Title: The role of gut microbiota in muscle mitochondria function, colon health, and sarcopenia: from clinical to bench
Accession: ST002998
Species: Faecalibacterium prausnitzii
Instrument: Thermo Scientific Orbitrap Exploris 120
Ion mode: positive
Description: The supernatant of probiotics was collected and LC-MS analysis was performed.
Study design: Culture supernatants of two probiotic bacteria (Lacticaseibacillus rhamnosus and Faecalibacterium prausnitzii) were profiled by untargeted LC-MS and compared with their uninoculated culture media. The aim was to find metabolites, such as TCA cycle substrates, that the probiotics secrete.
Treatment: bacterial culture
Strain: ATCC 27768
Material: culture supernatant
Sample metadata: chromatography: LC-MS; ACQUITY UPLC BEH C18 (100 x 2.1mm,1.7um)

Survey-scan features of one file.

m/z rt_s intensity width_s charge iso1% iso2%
680.4 229 1.9e6 5 - - -
547.3 229 1.5e6 3 - - -
652.8 229 1.4e6 4 - - -
403.2 229 1.3e6 7 - - -
574.3 229 1.2e6 3 1 36 -
488.3 229 9.2e5 3 - - -
653.3 229 9.1e5 4 1 57 -
542.2 229 8.9e5 4 - - -
85.0 229 8.1e5 6 - - -
71.3 229 6.7e5 4 - - -
937.5 229 5.4e5 5 - - -
609.2 229 4.5e5 3 - - -
618.0 229 4.1e5 7 - - -
787.4 229 3.8e5 3 - - -
384.2 230 2.9e6 3 - - -
145.0 230 1.3e6 6 - - -
729.4 230 9.8e5 5 - - -
302.2 230 9.6e5 5 - - -
474.3 230 8.8e5 3 - - -
163.1 230 8.6e5 4 - - -
1030.5 230 8.0e5 5 1 36 -
1031.0 230 5.2e5 5 - - -
835.4 230 4.5e5 2 - - -
113.1 230 4.0e5 2 - - -
693.3 230 3.4e5 3 - - -
481.2 230 3.1e5 8 - - -
435.2 230 2.8e6 3 1 46 -
274.2 230 2.5e6 4 1 17 -
707.2 230 2.3e6 5 1 29 -
1056.6 230 1.4e6 3 1 60 -
443.7 230 1.3e6 5 - - -
600.2 230 1.3e6 3 - - -
342.1 230 1.3e6 5 - - -
444.3 230 1.0e6 9 - - -
370.2 230 1.0e6 3 - - -
458.2 230 9.3e5 3 - - -
651.3 230 7.6e5 3 - - -
381.1 230 7.4e5 7 - - -
618.3 230 4.6e5 5 - - -
315.1 230 4.3e5 6 - - -
